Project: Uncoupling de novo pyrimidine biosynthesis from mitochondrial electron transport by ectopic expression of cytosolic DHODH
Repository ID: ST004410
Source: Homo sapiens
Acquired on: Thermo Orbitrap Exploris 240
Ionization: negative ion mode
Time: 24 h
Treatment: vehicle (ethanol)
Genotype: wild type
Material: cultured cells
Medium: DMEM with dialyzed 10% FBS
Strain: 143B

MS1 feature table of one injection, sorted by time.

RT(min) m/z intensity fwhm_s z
3.54 71.014 2.7e5 9 -
3.54 317.079 2.1e5 37 -
3.54 466.120 1.7e5 14 -
3.56 351.132 2.9e5 8 -
3.58 166.076 1.4e5 11 -
3.61 360.071 1.4e5 9 -
3.64 306.058 6.2e5 14 -
3.64 226.864 4.2e5 7 -
3.64 135.066 3.2e5 14 -
3.67 91.040 2.8e5 8 -
3.68 146.966 1.6e6 12 -
3.68 115.004 1.9e5 20 -
3.68 297.243 1.9e5 22 -
3.70 60.986 6.0e5 5 -
3.73 130.087 2.1e6 9 -
3.73 185.118 1.6e5 13 -
3.73 102.056 1.6e5 25 -
3.75 273.076 4.2e5 13 -
3.75 364.037 3.5e5 16 -
3.75 128.997 2.1e5 44 -
3.75 257.240 2.1e5 22 -
3.76 129.039 1.2e6 24 -
3.76 213.013 1.1e6 36 1
3.78 255.237 1.2e5 10 -
3.79 85.030 2.2e5 29 -
3.79 515.061 2.2e5 12 -
3.81 217.083 1.2e6 48 -
3.81 63.993 1.6e5 10 -
3.84 157.087 1.5e5 8 -
3.86 71.014 2.9e5 16 -
3.87 60.981 1.6e5 22 -
3.87 297.244 1.5e5 7 -
3.89 340.126 1.6e5 9 -
3.89 253.217 1.2e5 22 -
3.90 182.964 6.5e5 78 -
3.90 208.028 3.5e5 16 -
3.92 131.071 1.2e5 7 -
3.96 102.064 1.5e5 9 -
3.98 130.040 4.1e5 29 -
3.98 103.999 1.0e5 10 -
4.00 129.032 2.6e5 8 -
4.00 241.217 1.7e5 14 -
4.00 115.076 1.6e5 7 -
4.01 89.043 1.7e5 47 -
4.01 155.010 1.4e5 7 -
4.03 61.000 5.6e5 7 -
4.03 340.126 1.5e5 15 -
4.03 61.004 1.5e5 7 -
4.04 128.038 4.7e5 9 -
4.06 218.086 1.3e5 9 -
4.07 129.019 1.6e5 17 -
4.09 169.098 1.6e5 10 -
4.10 490.147 4.7e5 32 -
4.10 74.025 1.7e5 20 -
4.10 446.058 1.7e5 20 -
4.10 452.066 1.5e5 8 -
4.10 121.030 1.3e5 7 -
4.12 165.041 1.7e5 7 -
4.13 257.078 7.8e5 32 -
4.13 208.028 6.9e5 29 -
4.13 295.034 2.8e5 30 -
4.13 82.030 1.3e5 6 -
4.15 325.184 2.1e5 30 -
4.17 185.118 1.9e5 7 -
4.18 297.243 1.8e5 10 -
4.20 128.032 3.6e5 36 -
4.20 64.001 1.2e5 8 -
4.21 146.046 1.4e6 23 -
4.21 227.961 9.6e5 4 -
4.21 170.997 2.1e5 12 -
4.23 71.014 2.9e5 25 -
4.23 297.071 2.4e5 18 -
4.23 144.030 1.1e5 8 -
4.24 60.999 5.2e5 6 -
4.24 247.994 2.8e5 20 -
4.24 364.037 1.7e5 8 -
4.26 430.084 1.1e6 34 -
4.27 339.122 1.1e6 40 -
4.27 366.166 1.5e5 25 -
4.27 102.056 1.4e5 11 -
4.29 581.109 5.3e5 18 -
4.29 641.172 3.0e5 34 -
4.29 302.001 2.2e5 45 -
4.29 115.076 1.5e5 7 -
4.29 399.018 1.5e5 24 -
4.29 98.967 1.3e5 16 -
4.31 115.004 8.4e5 14 -
4.31 60.968 1.6e5 9 -
4.31 76.970 1.1e5 7 -
4.32 150.017 7.0e5 15 -
4.32 431.087 2.2e5 36 -
4.34 187.072 5.0e5 29 -
4.34 257.240 2.2e5 38 -
4.34 143.108 1.0e5 8 -
4.35 227.961 1.0e6 4 -
4.35 116.929 2.7e5 7 -
4.35 255.237 2.0e5 39 -
4.35 143.071 1.8e5 9 -
4.37 226.863 4.7e5 15 -
4.37 124.991 2.0e5 15 -
4.37 129.056 1.8e5 8 -
4.37 340.126 1.7e5 12 -
4.38 452.066 1.8e5 14 -
4.38 74.025 1.4e5 13 -
4.41 91.022 5.6e5 15 -
4.41 421.234 1.6e5 7 -
4.43 301.042 4.3e5 17 -
4.43 311.169 1.7e5 18 -
4.45 169.098 1.5e5 10 -
4.46 84.009 2.3e5 29 -
4.46 87.045 1.6e5 32 -
4.51 102.064 1.4e5 9 -
4.52 241.217 1.8e5 15 -
4.52 157.087 1.4e5 11 -
4.52 185.155 8.1e4 6 -
4.54 96.009 1.2e5 7 -
4.55 73.030 4.8e5 70 -
4.55 188.093 1.3e5 9 -
4.57 148.044 1.4e6 7 -
4.59 131.071 2.0e5 31 -
4.59 206.047 1.5e5 12 -
4.59 187.098 9.6e4 8 -
4.62 190.010 2.8e5 20 -
4.63 317.079 2.8e5 16 -
4.63 178.903 9.7e4 8 -
4.65 166.994 1.9e5 32 -
4.65 321.050 1.4e5 18 -
4.66 74.025 1.4e5 14 -
4.68 239.140 4.6e5 19 -
4.68 256.094 3.5e5 22 -
4.68 60.009 2.1e5 15 -
4.68 124.991 1.9e5 10 -
4.68 143.071 1.4e5 18 -
4.69 60.987 5.0e5 9 -
4.69 299.068 4.3e5 14 -
4.69 319.077 3.7e5 8 -
4.69 188.036 3.5e5 11 -
4.69 224.166 1.7e5 12 -
4.72 60.995 1.1e6 4 -
4.72 71.014 1.0e5 7 -
4.74 146.046 1.8e6 33 -
4.74 146.966 3.3e5 21 -
4.74 150.017 2.3e5 7 -
4.74 233.021 2.2e5 19 -
4.74 297.244 1.7e5 36 -
4.74 339.199 1.5e5 8 -
4.76 235.121 3.6e5 10 -
4.76 238.128 2.9e5 27 -
4.77 305.018 5.5e5 34 -
4.77 359.068 2.0e5 9 -
4.79 226.864 3.9e5 12 -
4.79 219.099 2.7e5 9 -
4.79 168.050 1.3e5 25 -
4.79 143.108 1.1e5 10 -
4.80 116.929 6.6e5 6 -
4.80 194.906 5.9e5 8 -
4.80 85.030 2.1e5 35 -
4.80 115.076 1.9e5 12 -
4.80 98.967 1.5e5 7 -
4.82 322.009 2.3e5 20 -
4.82 100.040 1.7e5 8 -
4.83 253.217 1.9e5 25 -
4.85 60.987 4.5e5 5 -
4.85 206.047 1.9e5 17 -
4.85 60.968 1.4e5 17 -
4.85 185.118 1.4e5 22 -
4.86 204.086 4.7e5 4 -
4.86 102.056 1.3e5 9 -
4.88 374.115 2.8e5 14 -
4.88 157.025 1.7e5 48 -
4.91 60.986 5.9e5 7 -
4.93 194.906 6.9e5 3 -
4.93 61.000 6.3e5 6 -
4.94 87.045 1.9e5 11 -
4.96 205.160 1.4e5 11 -
4.97 171.066 9.5e5 31 -
4.97 265.057 3.3e5 23 -
4.97 170.997 2.9e5 26 -
4.97 203.067 1.3e5 14 -
5.02 336.060 3.4e5 24 -
5.02 354.106 2.9e5 20 -
5.02 640.242 2.8e5 14 -
5.02 184.961 2.4e5 8 -
5.02 84.009 2.2e5 42 -
5.02 167.058 1.7e5 10 -
5.02 325.184 1.4e5 10 -
5.04 414.170 8.3e5 20 -
5.04 349.124 2.9e5 15 -
5.04 655.226 2.6e5 12 -
5.04 241.038 1.5e5 10 -
5.04 337.044 1.1e5 7 -
5.05 429.154 1.4e6 11 1
5.05 146.966 1.9e5 8 -
5.05 392.125 1.9e5 23 -
5.05 172.070 1.8e5 8 -
5.07 225.065 1.3e6 21 1
5.07 407.172 5.5e5 13 -
5.07 451.136 3.1e5 18 -
5.07 377.047 2.0e5 7 -
5.08 192.034 3.2e5 33 -
